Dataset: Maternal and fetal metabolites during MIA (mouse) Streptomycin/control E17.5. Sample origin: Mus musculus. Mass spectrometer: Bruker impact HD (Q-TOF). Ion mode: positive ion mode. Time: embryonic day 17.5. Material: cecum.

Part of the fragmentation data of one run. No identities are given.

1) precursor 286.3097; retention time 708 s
115.9617   0.11
116.9738   0.08
118.0837   0.13
135.9655   0.14
141.1351   0.15
189.0094   0.11
221.8750   0.10
232.1725   0.11
235.0854   0.13
238.8757   0.10
243.8849   0.09
244.0435   0.10
247.2843   0.09
266.2336   0.08
269.9174   0.11
271.9290   0.12
284.2892   0.14
286.3108   1.00

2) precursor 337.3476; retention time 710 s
81.0727   0.05
95.0875   0.04
99.0786   0.06
111.1083   0.07
113.1304   0.05
121.0543   0.07
177.1667   0.05
193.0823   0.11
250.2605   0.06
268.0917   0.05
281.1151   0.05
281.2454   0.05
318.2921   0.09
319.3304   0.05
333.7142   0.05
335.1357   0.09
335.3136   0.06
337.3459   1.00

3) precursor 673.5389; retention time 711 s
133.1018   0.05
135.1190   0.05
149.1327   0.06
165.1288   0.05
184.0699   0.05
215.1820   0.07
275.1993   0.05
281.2457   0.15
299.2617   0.20
339.2696   0.06
357.2803   1.00
358.2823   0.29
359.2874   0.07
375.2889   0.07
494.4986   0.05
512.5056   0.05
669.9307   0.06
670.4342   0.07

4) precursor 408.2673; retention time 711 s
81.0652   0.06
113.0008   0.09
184.0272   0.06
216.0471   0.06
252.0976   0.06
259.0705   0.06
285.0352   0.05
315.7368   0.05
366.2524   0.07
386.7553   0.05
387.7527   1.00
388.2546   0.36
388.7579   0.17
389.2582   0.14
396.7593   0.09
398.2116   0.05
398.2651   0.06
406.3312   0.13

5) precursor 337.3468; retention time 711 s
81.0698   0.16
83.0742   0.07
85.0659   0.05
95.0845   0.05
97.0672   0.04
121.0637   0.05
127.1071   0.04
172.0183   0.06
189.1312   0.04
211.7527   0.06
235.1231   0.05
249.2544   0.05
317.2963   0.05
318.2693   0.05
319.3235   0.05
335.2135   0.04
335.2907   0.06
337.3469   1.00

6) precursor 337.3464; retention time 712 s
81.0680   0.06
84.0870   0.05
85.1019   0.06
95.0877   0.07
97.0961   0.08
116.9911   0.07
157.1236   0.07
162.9845   0.10
197.1307   0.04
201.1627   0.07
291.2310   0.10
297.0542   0.07
297.0815   0.05
299.1485   0.05
317.1357   0.04
317.2088   0.05
335.3112   0.07
337.3487   1.00

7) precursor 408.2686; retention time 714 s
127.0366   0.10
127.9979   0.11
142.0126   0.11
200.0230   0.10
326.2012   0.12
378.0517   0.11
379.7529   0.17
386.7645   0.11
387.7552   1.00
388.2585   0.67
388.7562   0.71
389.2498   0.16
389.7463   0.11
390.7434   0.11
396.2712   0.17
396.7603   0.39
406.3299   0.29
406.7678   0.11

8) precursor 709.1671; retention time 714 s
87.0439   0.21
184.0735   0.09
706.5671   0.04
706.9849   0.04
707.1707   1.00
707.5265   0.04
709.1644   0.50

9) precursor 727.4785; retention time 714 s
87.0441   0.10
117.0933   0.04
200.1243   0.04
258.1646   0.03
327.3029   0.03
538.5162   0.08
539.5247   0.13
704.4692   0.04
704.9702   0.06
724.1402   0.03
724.4911   0.07
724.5516   0.04
724.9264   0.04
724.9924   0.32
725.1597   0.04
725.5081   0.22
725.8130   0.05
727.4714   1.00

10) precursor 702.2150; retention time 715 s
184.0733   0.31
223.0632   0.53
225.0408   0.60
233.1812   0.18
285.0065   0.27
297.0836   0.16
299.0592   0.54
355.0774   0.36
356.0729   0.41
357.0674   0.28
359.0259   0.48
371.1017   1.00
372.1096   0.39
429.0871   0.33
445.1199   0.69
698.4555   0.26
698.9530   0.38
700.4636   0.17

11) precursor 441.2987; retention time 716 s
126.0992   0.05
135.1158   0.10
136.0840   0.05
197.9215   0.05
207.1692   0.05
219.2160   0.05
224.1167   0.05
275.1274   0.05
315.1617   0.05
420.7351   0.08
421.2308   0.10
421.5097   0.06
421.7258   0.12
430.7345   0.05
438.4406   0.05
439.2805   0.07
439.3127   0.05
441.2987   1.00

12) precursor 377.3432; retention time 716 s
117.9494   0.03
196.9976   0.02
210.0653   0.03
297.2764   0.05
300.3458   0.06
338.9897   0.02
345.6869   0.04
357.2670   0.04
359.1847   0.03
375.1828   0.04
375.2902   0.07
377.3422   1.00

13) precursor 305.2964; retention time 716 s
113.0642   0.07
121.0787   0.10
149.0970   0.04
150.1243   0.07
204.0648   0.05
234.1868   0.07
264.9809   0.06
305.2939   1.00

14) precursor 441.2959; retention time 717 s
81.0701   0.09
188.1584   0.07
207.1772   0.09
217.1960   0.04
221.1914   0.07
241.9737   0.05
298.9386   0.04
305.2954   0.05
420.7272   0.06
421.2045   0.11
421.7321   0.08
424.2350   0.07
429.7407   0.08
430.2342   0.07
430.7480   0.05
439.2185   0.05
439.3948   0.09
441.2987   1.00

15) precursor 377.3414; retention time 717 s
85.1016   0.12
89.0593   0.09
97.1037   0.14
169.0004   0.08
180.0616   0.09
208.0977   0.15
221.1494   0.12
263.1259   0.08
272.9265   0.09
288.0443   0.09
310.3052   0.15
337.1063   0.09
340.2591   0.13
344.2390   0.09
356.7063   0.12
364.1647   0.09
369.1339   0.09
377.3402   1.00

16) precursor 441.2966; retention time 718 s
95.0880   0.07
107.0886   0.05
187.9671   0.07
189.1681   0.09
205.1991   0.08
217.1908   0.06
233.2190   0.08
284.9307   0.06
300.0890   0.06
369.3271   0.06
379.3667   0.07
419.8503   0.06
420.7251   0.15
421.3807   0.07
422.2459   0.06
429.7260   0.05
439.3977   0.16
441.3024   1.00

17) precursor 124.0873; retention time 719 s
83.0613   0.03
124.0870   1.00

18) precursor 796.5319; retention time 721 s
99.0799   0.13
101.0964   0.15
117.0933   0.52
175.1348   0.18
233.1754   0.26
252.2667   0.31
253.2753   0.13
262.1989   0.18
286.0691   0.19
291.2103   0.15
349.2572   0.14
494.2840   0.34
495.2845   0.15
536.5056   0.32
793.4984   0.21
793.5638   0.13
794.5130   0.13
796.5327   1.00

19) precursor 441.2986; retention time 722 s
95.0889   0.05
135.1180   0.08
137.1314   0.04
149.1342   0.05
161.1327   0.06
189.1627   0.09
193.1583   0.04
205.1882   0.06
213.1634   0.05
219.1763   0.05
420.7281   0.04
421.2319   0.05
421.3864   0.08
422.2229   0.05
430.2318   0.05
439.3667   0.09
439.3990   0.17
441.2946   1.00

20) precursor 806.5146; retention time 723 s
81.0318   0.11
115.0732   0.10
117.0934   0.12
175.1319   0.21
215.1474   0.15
273.1895   0.19
283.0204   0.21
291.2240   0.15
302.2055   0.19
447.2942   0.12
505.3331   0.15
546.4879   0.32
547.4894   0.20
621.4142   0.11
644.4710   0.11
679.4724   0.14
803.5453   0.10
806.5114   1.00

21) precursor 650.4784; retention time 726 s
99.0785   0.05
117.9635   0.15
158.9876   0.05
227.8724   0.05
254.2446   0.09
257.9493   0.06
264.8494   0.07
268.2595   0.06
285.2443   0.08
299.2558   0.08
509.3510   0.06
509.4552   1.00
510.4608   0.32
512.4722   0.05
646.9235   0.05
647.4280   0.27
648.4984   0.06
650.4765   0.30

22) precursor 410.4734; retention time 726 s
82.9501   0.06
98.9867   0.06
130.9943   0.04
131.0701   0.04
139.1466   0.05
146.9539   0.04
169.0261   0.04
183.9128   0.04
187.0417   0.04
213.1817   0.06
226.1479   0.06
228.9399   0.04
241.1983   0.04
244.2619   0.06
389.8354   0.05
390.2050   0.04
392.7932   0.05
410.4728   1.00

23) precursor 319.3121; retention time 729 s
121.0773   0.03
123.0929   0.28
135.0914   0.05
141.9951   0.02
163.1185   0.03
173.0289   0.03
184.1804   0.03
238.8352   0.02
242.8747   0.02
254.9068   0.02
258.1296   0.02
263.1654   0.02
303.2379   0.03
304.2839   0.05
317.1230   0.06
317.1736   0.03
317.2955   0.03
319.3130   1.00

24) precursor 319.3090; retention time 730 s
116.9692   0.03
123.0863   0.12
134.8482   0.06
135.0932   0.05
136.1003   0.05
158.0050   0.05
179.1430   0.04
187.0799   0.04
209.8830   0.04
217.0409   0.04
219.0611   0.02
225.2278   0.03
303.2833   0.02
304.2774   0.03
317.1084   0.03
317.1689   0.04
317.2392   0.04
319.3097   1.00

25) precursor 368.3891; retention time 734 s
85.1033   0.05
123.0793   0.05
125.0949   0.05
144.1400   0.11
147.1206   0.09
190.9070   0.05
199.9403   0.07
239.2215   0.05
240.2281   0.05
278.7872   0.05
297.6973   0.05
307.1856   0.06
325.1332   0.06
349.3369   0.06
354.2540   0.05
366.1461   0.06
366.3760   0.14
368.3911   1.00

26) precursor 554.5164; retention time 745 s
95.0878   0.06
121.0993   0.03
142.9387   0.12
254.2507   0.05
264.2715   0.05
282.2780   0.17
300.2895   0.03
324.2905   0.07
511.2787   0.05
518.4918   0.06
519.4966   0.05
536.5034   0.29
537.5090   0.07
551.3531   0.03
551.4945   0.04
551.5208   0.04
552.5090   0.07
554.5133   1.00

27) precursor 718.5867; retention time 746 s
137.1144   0.06
175.1341   0.06
184.0742   0.21
254.2483   0.06
254.2829   0.07
266.2851   0.19
272.2595   0.17
284.2963   0.28
520.5048   0.06
538.5197   0.80
539.5211   0.32
556.5270   1.00
557.5323   0.53
558.5306   0.06
577.5134   0.05
715.4637   0.08
716.5410   0.06
718.5787   0.08

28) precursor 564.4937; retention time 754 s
115.0746   0.04
282.2818   0.05
294.1105   0.04
295.1191   0.03
308.1259   0.07
309.1373   0.03
310.3178   0.04
350.1776   0.04
378.2086   0.04
406.2366   0.03
434.2638   0.04
476.3260   0.04
549.4346   0.03
561.3275   0.11
561.4487   0.32
562.3307   0.04
562.4268   0.45
564.4962   1.00

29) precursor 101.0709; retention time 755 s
89.9995   0.07
91.6790   0.05
101.0713   1.00

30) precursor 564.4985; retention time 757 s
95.0843   0.02
117.0921   0.05
175.1358   0.03
282.2777   0.05
308.1321   0.02
310.3092   0.03
378.2105   0.02
392.2170   0.03
515.3228   0.03
550.5098   0.02
561.3243   0.09
561.4039   0.03
561.4533   0.18
561.5308   0.04
562.3216   0.07
562.3635   0.04
562.4279   0.19
564.4969   1.00

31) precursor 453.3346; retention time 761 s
165.1347   0.03
187.0371   0.43
188.0349   0.09
197.0025   0.03
205.0398   0.04
210.1013   0.03
225.1293   0.03
228.0619   0.06
235.0725   0.03
246.0748   0.03
388.2896   0.03
407.1942   0.04
410.3092   0.03
415.1825   0.03
448.3123   0.04
450.3330   0.03
450.3951   0.03
453.3337   1.00

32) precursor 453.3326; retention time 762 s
187.0362   0.63
188.0389   0.09
205.0443   0.05
351.1412   0.03
453.3348   1.00

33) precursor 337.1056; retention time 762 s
84.0174   0.11
96.0917   0.13
112.0480   0.08
128.1035   0.11
136.1062   0.13
157.0800   0.11
157.1027   0.13
210.1237   0.11
213.0178   0.16
255.2081   0.08
291.2217   0.10
318.2458   0.07
321.2933   0.10
335.0416   0.12
335.1606   0.07
335.2197   0.09
335.2928   0.16
337.1021   1.00

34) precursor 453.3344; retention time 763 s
186.9926   0.03
187.0373   0.65
190.1314   0.03
451.2490   0.03
453.3349   1.00

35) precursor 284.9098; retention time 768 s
116.9732   0.29
131.0534   0.37
135.0330   0.31
169.1004   0.34
209.0973   0.41
222.8659   0.40
234.9016   0.34
242.2806   1.00
243.2838   0.51
248.9048   0.43
251.9079   0.59
253.8950   0.35
261.8972   0.38
263.8802   0.34
279.9030   0.88
281.8478   0.40
283.1642   0.41
283.2366   0.65

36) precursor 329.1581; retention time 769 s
97.1032   0.13
107.0856   0.17
158.9591   0.11
177.0939   0.13
188.2296   0.12
197.8630   0.12
239.1831   0.13
255.1185   0.15
262.8946   0.11
263.8854   0.25
283.1583   0.19
287.3097   0.13
313.2682   0.20
314.2768   0.11
327.1385   0.12
327.3358   0.13
327.3642   0.19
329.1613   1.00

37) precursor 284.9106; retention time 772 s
111.1199   0.51
128.1085   0.33
178.9041   0.44
189.1237   0.35
193.8728   0.33
204.1319   0.33
205.1991   0.33
208.8429   0.25
231.9052   0.26
242.2862   0.93
243.8890   0.38
251.9038   0.83
261.8990   0.64
263.8924   1.00
279.9170   0.29
281.9136   0.25
283.1533   0.81

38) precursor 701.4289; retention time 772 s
149.1328   0.06
184.0749   0.06
188.0766   0.05
255.1588   0.06
281.0368   0.05
561.4917   0.11
562.5067   0.06
681.6063   0.05
683.5912   0.07
697.5264   0.07
698.3823   0.08
698.4620   0.24
698.5328   0.09
698.9529   0.47
699.4579   0.11
699.4962   0.06
699.5626   0.07
701.4325   1.00

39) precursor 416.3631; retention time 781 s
111.1159   0.05
121.0690   0.05
122.0700   0.05
124.0427   0.05
135.0772   0.04
150.0677   0.15
151.0744   0.51
152.0752   0.09
163.1108   0.04
166.0887   0.04
177.0863   0.12
191.1073   0.11
201.1233   0.04
346.2983   0.05
359.0349   0.05
397.3079   0.05
414.2884   0.08
416.3670   1.00

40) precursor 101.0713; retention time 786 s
92.9247   0.07
101.0716   1.00

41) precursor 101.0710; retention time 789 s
98.0052   0.07
101.0710   1.00

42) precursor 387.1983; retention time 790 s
109.1006   0.08
121.0994   0.09
189.0195   0.07
208.1086   0.07
230.9370   0.07
253.1772   0.07
263.0432   0.11
272.9930   0.09
302.0921   0.10
314.1730   0.08
341.7766   0.10
343.1882   0.07
354.3797   0.07
367.9983   0.08
385.2085   0.13
385.2564   0.25
385.3127   0.07
387.1970   1.00

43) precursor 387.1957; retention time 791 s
107.0759   0.06
165.0553   0.07
202.1252   0.12
208.0740   0.07
211.1113   0.05
253.1807   0.07
279.2450   0.09
283.1564   0.10
303.0040   0.06
312.1612   0.08
331.0398   0.06
339.3472   0.06
346.3534   0.06
369.3483   0.06
370.3144   0.09
384.9948   0.06
385.2579   0.49
387.1992   1.00

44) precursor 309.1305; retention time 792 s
127.0988   0.68
176.8463   0.59
177.1205   0.88
189.0906   0.76
239.0842   0.59
245.9261   0.94
261.9282   0.56
263.0960   0.97
267.1505   0.71
268.2919   0.47
278.1856   0.85
279.0405   0.56
307.1512   1.00
307.2301   0.74

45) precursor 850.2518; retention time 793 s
223.0663   0.29
225.0427   0.28
285.0073   0.32
297.0819   0.22
299.0616   0.61
300.0608   0.18
355.0712   1.00
357.0650   0.23
359.0280   0.39
371.0998   0.85
372.0993   0.40
373.0912   0.29
429.0963   0.25
445.1190   0.53
446.1202   0.16
808.0045   0.28
815.2091   0.18
850.2576   0.38

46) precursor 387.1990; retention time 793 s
85.1009   0.06
97.1052   0.05
125.0642   0.06
133.0360   0.07
140.1060   0.08
275.2008   0.05
301.1831   0.07
312.3264   0.05
329.0427   0.07
339.2573   0.07
339.3505   0.11
349.2706   0.06
351.1569   0.08
362.8229   0.08
384.2868   0.06
385.1900   0.06
385.2589   0.43
387.1978   1.00

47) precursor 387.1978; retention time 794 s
104.9856   0.06
121.0896   0.05
148.1218   0.07
175.1486   0.06
191.9258   0.06
219.0350   0.05
244.0269   0.06
271.0511   0.08
301.2191   0.07
329.2332   0.06
331.1493   0.05
339.3528   0.05
341.1931   0.11
374.2450   0.05
379.9737   0.06
385.1303   0.05
385.2578   0.84
387.2011   1.00

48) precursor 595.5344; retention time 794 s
95.0866   0.09
310.3093   0.27
313.2745   1.00
327.3408   0.08
339.2497   0.11
339.2895   0.71
340.2939   0.19
374.2827   0.11
576.4417   0.09
577.5158   0.73
578.5239   0.14
592.3839   0.09
592.4681   0.41
592.5268   0.30
593.4780   0.14
593.5282   0.32
593.6077   0.24
595.5329   0.28

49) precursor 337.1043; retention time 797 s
119.9687   0.09
129.1121   0.09
158.9829   0.09
170.0598   0.09
190.9985   0.10
194.0770   0.11
195.0619   0.12
239.1283   0.10
283.0938   0.07
295.1394   0.13
306.1107   0.11
317.1337   0.06
317.2889   0.09
319.2764   0.10
335.1373   0.14
335.1827   0.20
335.2160   0.15
337.1040   1.00

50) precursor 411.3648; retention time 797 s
83.0848   0.08
94.0643   0.05
117.0707   0.06
125.0304   0.06
137.1329   0.06
186.1898   0.11
191.1787   0.05
196.1352   0.05
217.1917   0.05
221.2304   0.09
243.0905   0.05
257.2233   0.05
271.2485   0.06
284.2983   0.05
409.1941   0.11
409.3491   0.10
409.3804   0.10
411.3634   1.00

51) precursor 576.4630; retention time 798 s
117.0977   0.01
137.0589   0.01
165.1430   0.01
186.1248   0.01
301.2149   0.01
334.2390   0.02
335.2379   0.02
341.3705   0.02
482.4151   0.01
536.5386   0.01
555.5482   0.06
556.5461   0.01
573.3598   0.04
573.5367   0.16
574.3986   0.04
574.4590   0.02
574.5386   0.13
576.4606   1.00

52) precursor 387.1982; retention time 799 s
116.9697   0.08
159.1177   0.03
176.9872   0.02
204.1089   0.04
326.0197   0.03
341.1311   0.02
341.1868   0.03
342.2057   0.08
381.3086   0.04
385.2517   0.26
385.2864   0.13
387.1987   1.00

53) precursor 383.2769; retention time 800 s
87.0418   0.06
144.1408   0.04
172.0043   0.06
190.9716   0.04
237.1674   0.06
267.1245   0.05
281.1322   0.06
293.7921   0.04
308.9702   0.05
334.9943   0.05
337.2144   0.05
338.3374   0.09
339.3424   0.09
347.2975   0.06
358.2121   0.08
365.2151   0.05
365.3158   0.09
383.2747   1.00

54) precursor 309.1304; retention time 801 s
83.0855   0.10
157.0630   0.05
186.1862   0.13
219.0865   0.08
226.2207   0.05
227.1208   0.10
250.9979   0.16
254.0743   0.08
255.1181   0.11
269.8737   0.05
270.2759   0.12
271.3058   0.13
277.2163   0.10
286.1121   0.10
291.2532   0.08
295.6929   0.20
307.1608   0.10
309.1282   1.00

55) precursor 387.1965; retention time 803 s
117.0139   0.04
138.0522   0.06
151.0318   0.06
163.1502   0.06
188.9432   0.05
193.1048   0.04
213.1620   0.04
224.0953   0.05
257.2481   0.04
298.1452   0.06
301.2650   0.05
315.1832   0.05
338.9438   0.08
339.3364   0.06
385.2218   0.12
385.2633   0.31
385.3092   0.05
387.1964   1.00

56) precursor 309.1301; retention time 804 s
125.1282   0.09
129.0645   0.05
149.0901   0.06
162.0536   0.10
184.8885   0.06
249.2512   0.08
255.2487   0.08
263.1651   0.05
266.2648   0.07
269.1067   0.10
270.2822   0.06
309.1318   1.00

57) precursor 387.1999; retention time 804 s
168.9130   0.08
171.1562   0.03
179.1758   0.04
182.1143   0.05
280.9946   0.09
334.2914   0.03
338.3346   0.05
339.3527   0.04
340.2118   0.08
341.2023   0.09
342.1920   0.10
384.7719   0.03
385.2219   0.11
385.2585   0.63
387.1955   1.00

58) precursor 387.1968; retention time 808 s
98.9814   0.04
130.0494   0.03
132.1077   0.04
177.1075   0.06
183.0874   0.03
202.0588   0.05
225.0656   0.03
237.1020   0.06
285.2148   0.04
339.2470   0.04
341.1793   0.03
348.2472   0.03
385.1741   0.04
385.2079   0.12
385.2536   0.43
385.2975   0.09
387.1985   1.00

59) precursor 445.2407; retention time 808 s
81.0763   0.07
149.1338   0.05
165.0873   0.06
183.0570   0.05
252.2326   0.05
293.0656   0.04
391.2341   0.06
400.2330   0.07
406.7394   0.05
407.1841   0.04
427.3492   0.05
429.7267   0.05
439.2508   0.07
443.2254   0.06
443.2919   0.10
443.3369   0.20
443.3964   0.05
445.2431   1.00

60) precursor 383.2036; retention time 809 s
87.0446   0.20
109.1005   0.08
119.0891   0.08
125.1368   0.10
145.1027   0.10
147.1265   0.14
203.1353   0.15
230.2911   0.13
252.0902   0.10
258.2288   0.08
265.1877   0.09
277.2147   0.09
338.3428   0.34
339.1790   0.08
341.0309   0.08
344.1679   0.09
349.3965   0.10
383.2011   1.00

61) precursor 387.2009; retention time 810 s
82.9465   0.06
115.9632   0.06
135.0842   0.05
178.9843   0.07
249.1521   0.06
276.1408   0.08
321.2656   0.07
327.7036   0.09
338.3417   0.07
339.3464   0.07
341.1940   0.28
344.9812   0.07
362.8225   0.06
366.9461   0.08
385.1478   0.05
385.2578   0.26
385.2971   0.27
387.2000   1.00

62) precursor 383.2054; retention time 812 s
87.0443   0.17
91.0534   0.10
149.0975   0.08
149.1275   0.10
189.1597   0.08
235.7995   0.09
244.0518   0.12
281.1398   0.07
333.0556   0.09
338.3347   0.17
339.3400   0.08
341.1881   0.11
365.2858   0.10
365.3291   0.10
379.1565   0.07
383.2072   1.00

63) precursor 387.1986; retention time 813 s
147.1176   0.09
203.0133   0.09
203.0891   0.13
249.1615   0.08
269.3136   0.08
322.3191   0.08
338.2939   0.09
338.3415   0.08
341.3474   0.08
342.2017   0.15
347.1715   0.08
361.3694   0.09
363.0576   0.08
385.0924   0.12
385.1778   0.11
385.2504   1.00
385.2828   0.34
387.1997   1.00

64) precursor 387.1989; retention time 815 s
98.1034   0.05
135.1182   0.05
218.9885   0.05
251.0971   0.03
271.1404   0.07
283.1243   0.05
338.3259   0.03
340.3423   0.04
341.1814   0.06
341.6626   0.04
342.1990   0.16
385.1444   0.04
385.1956   0.12
385.2617   0.51
385.2955   0.25
387.1983   1.00

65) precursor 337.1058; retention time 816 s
100.0759   0.07
114.0897   0.06
193.1563   0.09
211.1140   0.13
291.2551   0.20
295.3075   0.09
318.3018   0.07
320.2477   0.16
335.2135   0.10
335.2583   0.08
335.3339   0.06
337.1062   1.00

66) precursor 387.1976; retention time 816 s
93.0201   0.07
106.9675   0.05
218.1589   0.06
221.1886   0.03
221.2079   0.04
225.0680   0.04
341.1935   0.11
342.1973   0.03
346.9675   0.04
351.8463   0.04
371.2940   0.05
385.1250   0.06
385.1830   0.06
385.2161   0.03
385.2650   0.56
385.3086   0.09
387.1990   1.00

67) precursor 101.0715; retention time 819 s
98.0091   0.08
101.0725   1.00

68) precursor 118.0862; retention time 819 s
101.0561   0.06
118.0859   1.00

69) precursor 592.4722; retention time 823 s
188.1071   0.04
201.1160   0.02
202.1214   0.16
217.1447   0.03
310.3089   0.02
311.3209   0.02
327.3264   0.02
536.4102   0.02
548.4059   0.05
549.4097   0.02
576.4397   0.21
577.4482   0.10
588.8835   0.03
589.7457   0.03
590.4743   0.53
592.4713   1.00

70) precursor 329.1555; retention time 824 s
99.0807   0.06
169.0487   0.06
228.8702   0.05
230.8992   0.06
239.2325   0.06
261.8982   0.06
264.8724   0.04
265.8278   0.04
281.8961   0.05
283.1529   0.14
286.1466   0.05
286.3134   0.09
286.9527   0.04
304.9237   0.04
327.0544   0.04
327.1625   0.12
327.2135   0.07
329.1582   1.00

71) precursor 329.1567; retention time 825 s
95.0755   0.05
116.0701   0.05
118.9684   0.06
221.2262   0.10
221.8763   0.05
239.2314   0.06
239.8753   0.05
263.8965   0.09
264.8806   0.04
282.9113   0.05
283.1451   0.07
284.1561   0.06
284.3073   0.07
287.1649   0.08
287.3123   0.05
290.1822   0.06
320.1082   0.10
329.1575   1.00

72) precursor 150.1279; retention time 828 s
91.0539   0.11
150.1282   1.00

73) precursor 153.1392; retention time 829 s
94.0662   0.08
100.0770   0.12
130.9218   0.08
136.0734   0.11
153.1369   1.00

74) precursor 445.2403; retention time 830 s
129.0833   0.06
181.1592   0.05
189.1622   0.09
223.1081   0.05
265.0081   0.05
289.1181   0.05
289.2982   0.09
317.2154   0.05
341.1976   0.06
342.2053   0.06
349.2002   0.05
399.2364   0.16
427.3378   0.06
442.2776   0.05
443.2901   0.10
443.3281   0.33
443.3806   0.07
445.2405   1.00
